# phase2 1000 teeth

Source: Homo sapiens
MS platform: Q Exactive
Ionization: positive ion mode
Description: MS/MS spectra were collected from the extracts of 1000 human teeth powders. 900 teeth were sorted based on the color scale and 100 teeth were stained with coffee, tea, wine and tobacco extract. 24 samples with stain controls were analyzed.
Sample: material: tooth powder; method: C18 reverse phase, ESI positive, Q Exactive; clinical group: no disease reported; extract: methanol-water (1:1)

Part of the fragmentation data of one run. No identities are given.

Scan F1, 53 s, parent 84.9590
mz	84.9591	85.0390	85.0754	85.0278	85.0466	85.0583	85.0836	85.0642
RelativeIntensity	999	445	344	178	175	90	71	57

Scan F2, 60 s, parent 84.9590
mz	84.9591	85.0391	85.0754	85.0468	85.0278	85.0836	85.0584
RelativeIntensity	999	415	363	218	129	81	69

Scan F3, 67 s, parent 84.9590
mz	84.9591	85.0390	85.0754	85.0279	85.0468	85.0643	85.0836	85.0586
RelativeIntensity	999	340	298	209	177	117	52	44

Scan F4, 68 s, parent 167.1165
mz	84.9591	167.1164	102.9694	120.9798	143.9956	139.0852
RelativeIntensity	999	617	292	191	84	47

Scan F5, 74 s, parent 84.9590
mz	84.9591	85.0390	85.0754	85.0467	85.0279	85.0642	85.0835
RelativeIntensity	999	293	209	167	131	76	74

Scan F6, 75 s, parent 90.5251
mz	79.0174	88.0225
RelativeIntensity	999	478

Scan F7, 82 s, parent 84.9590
mz	84.9591	85.0390	85.0754	85.0278	85.0466	85.0641	85.0835
RelativeIntensity	999	270	251	155	132	59	53

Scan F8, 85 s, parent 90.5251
mz	79.0173	88.0225
RelativeIntensity	999	412

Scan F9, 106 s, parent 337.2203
mz	183.1477	268.1631	127.0855	211.1423	86.0958	337.2195	250.1529	120.0797
RelativeIntensity	999	505	331	296	175	107	55	43

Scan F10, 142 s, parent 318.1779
mz	153.0883	152.0805	124.0858	318.1808
RelativeIntensity	999	760	647	58

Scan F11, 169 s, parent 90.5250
mz	79.0173	88.0223
RelativeIntensity	999	259

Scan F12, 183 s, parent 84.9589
mz	84.9591	85.0390	85.0754	85.0471	85.0277	85.0641	85.0833
RelativeIntensity	999	804	492	229	205	69	62

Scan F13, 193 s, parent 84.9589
mz	84.9591	85.0389	85.0753	85.0467	85.0836
RelativeIntensity	999	692	428	157	105

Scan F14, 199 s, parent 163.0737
mz	105.0326	163.0738
RelativeIntensity	999	257

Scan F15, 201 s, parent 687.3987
mz	687.4086	475.2483	574.3137	86.0956	569.9707	242.0844
RelativeIntensity	999	301	295	122	65	62

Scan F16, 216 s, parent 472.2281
mz	455.2022	205.0841	220.0947	440.2036	395.1830	235.1187	408.1755	423.1780
RelativeIntensity	999	352	240	182	161	99	56	51

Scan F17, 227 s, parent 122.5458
mz	79.0174	88.0224
RelativeIntensity	999	500

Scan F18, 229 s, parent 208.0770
mz	208.0772	84.9590	143.9955	102.9693	125.9850	120.9797	166.0306	162.0059
RelativeIntensity	999	574	224	135	82	77	31	25

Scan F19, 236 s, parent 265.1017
mz	265.1025	133.0636	107.1016	85.8703	93.0690
RelativeIntensity	999	346	53	49	48

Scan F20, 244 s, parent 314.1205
mz	314.1210	116.0517	164.0184	88.0208	135.0793	132.0469	150.0391
RelativeIntensity	999	831	299	124	106	84	70

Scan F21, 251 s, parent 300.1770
mz	113.0586	189.0891	251.1250	121.0634	109.1002	237.1841	145.0647	127.1106	155.1054	80.9473
RelativeIntensity	999	798	450	100	77	74	52	47	46	42

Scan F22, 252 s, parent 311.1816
mz	209.1154	237.1100	255.1201	293.1726	153.0536	191.1046
RelativeIntensity	999	864	166	83	67	40

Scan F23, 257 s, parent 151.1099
mz	109.0638	134.0588	87.0033
RelativeIntensity	999	87	47

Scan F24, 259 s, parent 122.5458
mz	79.0173	88.0224
RelativeIntensity	999	439

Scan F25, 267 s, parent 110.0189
mz	87.0033	96.0084	77.9981
RelativeIntensity	999	110	80

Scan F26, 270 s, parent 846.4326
mz	119.0844	135.0791	415.2075	281.1353	107.0846
RelativeIntensity	999	264	224	65	45

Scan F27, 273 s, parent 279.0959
mz	279.0947	149.0222	80.9473	219.0541	95.0846	109.1002	90.9757
RelativeIntensity	999	320	216	107	26	15	14

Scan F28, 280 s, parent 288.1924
mz	167.1416	242.1881	260.1984	200.1415	185.1519	125.0949	214.1570	218.1520	122.0589	172.1105	149.1311
RelativeIntensity	999	388	227	166	94	90	70	58	49	46	41

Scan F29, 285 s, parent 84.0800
mz	84.0801	75.4349
RelativeIntensity	999	24

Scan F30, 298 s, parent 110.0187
mz	87.0033	96.0084	77.9981	90.9467
RelativeIntensity	999	68	44	40

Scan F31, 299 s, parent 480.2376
mz	480.2387	91.0534	388.1768	352.2005	444.2626	308.2915
RelativeIntensity	999	360	247	136	25	22

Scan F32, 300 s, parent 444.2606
mz	444.2624	352.2007	91.0534	116.1059	135.1028
RelativeIntensity	999	299	292	23	14

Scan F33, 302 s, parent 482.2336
mz	482.2361	91.0534	390.1740	352.2014	354.1985
RelativeIntensity	999	328	217	65	57

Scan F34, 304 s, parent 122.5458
mz	79.0174	88.0225
RelativeIntensity	999	466

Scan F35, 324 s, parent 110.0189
mz	87.0033	96.0084	77.9982	90.9469
RelativeIntensity	999	101	80	51

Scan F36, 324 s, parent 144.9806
mz	121.9650	100.1111	144.9808	103.9545	81.0137
RelativeIntensity	999	549	104	101	63

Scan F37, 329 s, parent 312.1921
mz	312.1924	164.1055	269.1383	284.1618	297.1691	268.1304	270.1461	271.1539	240.0996	162.0899	296.1611	147.0789	137.0947
RelativeIntensity	999	460	112	77	62	62	51	34	32	29	23	22	22

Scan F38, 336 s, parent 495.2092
mz	495.2096	452.1909	259.1667	291.2046	490.9169	218.1150
RelativeIntensity	999	425	212	80	27	21

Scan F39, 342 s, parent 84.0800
mz	84.0801	77.0890
RelativeIntensity	999	32

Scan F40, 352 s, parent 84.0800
mz	84.0437	84.0801	84.0550
RelativeIntensity	999	847	220

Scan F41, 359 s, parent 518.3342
mz	375.1687	431.2306	319.1063	487.2928	263.0442	518.3347
RelativeIntensity	999	456	437	288	219	91

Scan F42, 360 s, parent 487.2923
mz	375.1687	319.1063	263.0442	431.2306
RelativeIntensity	999	523	403	195

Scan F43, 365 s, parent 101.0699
mz	101.0701	76.9397	84.0883
RelativeIntensity	999	52	50

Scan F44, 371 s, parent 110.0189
mz	87.0033	96.0085	77.9983
RelativeIntensity	999	83	71

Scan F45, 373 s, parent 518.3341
mz	375.1687	431.2306	319.1063	487.2930	263.0443	518.3344
RelativeIntensity	999	467	386	317	193	101

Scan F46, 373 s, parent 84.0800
mz	84.0801	84.0438	84.0548	84.0631
RelativeIntensity	999	979	274	157

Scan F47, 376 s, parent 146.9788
mz	123.9632	105.9527	146.9790
RelativeIntensity	999	103	102

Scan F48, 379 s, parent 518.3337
mz	375.1685	431.2305	319.1062	487.2926	263.0438	518.3345
RelativeIntensity	999	460	430	313	203	100

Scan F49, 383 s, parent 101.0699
mz	101.0701	92.0588	89.0560	84.0438
RelativeIntensity	999	30	27	26

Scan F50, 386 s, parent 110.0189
mz	87.0034	96.0083	77.9984
RelativeIntensity	999	83	83

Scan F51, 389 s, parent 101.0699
mz	101.0701	101.0781	101.0339	101.1146	101.1067
RelativeIntensity	999	379	125	117	37

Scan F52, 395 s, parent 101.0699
mz	101.0702	101.0782	101.1148	101.1067	101.0338
RelativeIntensity	999	272	118	39	38

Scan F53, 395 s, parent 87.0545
mz	87.0546	84.0006
RelativeIntensity	999	30

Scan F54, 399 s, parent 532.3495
mz	119.0845	120.0877	375.1688	133.0634	319.1064	431.2307	487.2922	532.3492	263.0426	134.0667
RelativeIntensity	999	391	289	137	107	94	72	61	57	41

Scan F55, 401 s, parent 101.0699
mz	101.0700	83.0488
RelativeIntensity	999	20

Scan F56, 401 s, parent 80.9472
mz	80.9473	79.0535
RelativeIntensity	999	30

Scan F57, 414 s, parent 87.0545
mz	87.0546	87.0624	87.0909	87.0987
RelativeIntensity	999	137	124	31

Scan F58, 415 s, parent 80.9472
mz	80.9472	79.0537
RelativeIntensity	999	39

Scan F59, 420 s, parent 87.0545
mz	87.0546	87.0909	87.0991	87.0222
RelativeIntensity	999	138	91	17

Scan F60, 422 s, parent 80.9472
mz	80.9473	81.0442	81.0523
RelativeIntensity	999	888	219

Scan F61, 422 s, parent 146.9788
mz	123.9632	105.9528	146.9789
RelativeIntensity	999	102	101

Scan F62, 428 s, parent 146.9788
mz	123.9632	105.9528	146.9790
RelativeIntensity	999	103	103

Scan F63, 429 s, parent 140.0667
mz	140.0670	116.9709	112.0862	114.0878	123.0546	98.0591	98.0704	112.0747	122.0701	95.0595	112.0932	99.0546
RelativeIntensity	999	116	40	34	21	21	20	7	7	7	6	6

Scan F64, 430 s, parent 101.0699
mz	101.0701	84.0437
RelativeIntensity	999	28

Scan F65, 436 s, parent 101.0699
mz	101.0701	101.1146	101.0780	101.0338
RelativeIntensity	999	178	155	21

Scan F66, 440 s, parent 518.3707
mz	361.1894	417.2514	473.3135	305.1268	249.0650
RelativeIntensity	999	546	426	351	133

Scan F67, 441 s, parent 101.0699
mz	101.0701	84.0884
RelativeIntensity	999	31

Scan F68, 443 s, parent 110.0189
mz	87.0033	96.0084	77.9983	93.0441	82.0646	76.0854	88.1252
RelativeIntensity	999	103	63	56	53	43	41

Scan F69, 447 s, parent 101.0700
mz	101.0702	83.0960
RelativeIntensity	999	34

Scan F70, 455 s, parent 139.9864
mz	116.9709	139.9869	98.9606	112.0861
RelativeIntensity	999	95	60	57

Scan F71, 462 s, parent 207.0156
mz	115.9631	133.9734	184.0003	156.9894	165.9898	116.9709
RelativeIntensity	999	474	142	105	92	67

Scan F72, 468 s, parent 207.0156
mz	115.9631	133.9734	184.0000	156.9894	165.9897	116.9709
RelativeIntensity	999	423	134	117	90	70

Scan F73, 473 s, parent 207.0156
mz	115.9631	133.9735	184.0002	156.9893	165.9895	116.9708
RelativeIntensity	999	398	153	92	77	61

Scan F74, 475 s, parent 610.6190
mz	282.2764	310.3072	565.5618	309.3233	281.2923	299.3030	327.3341
RelativeIntensity	999	978	422	333	328	240	226
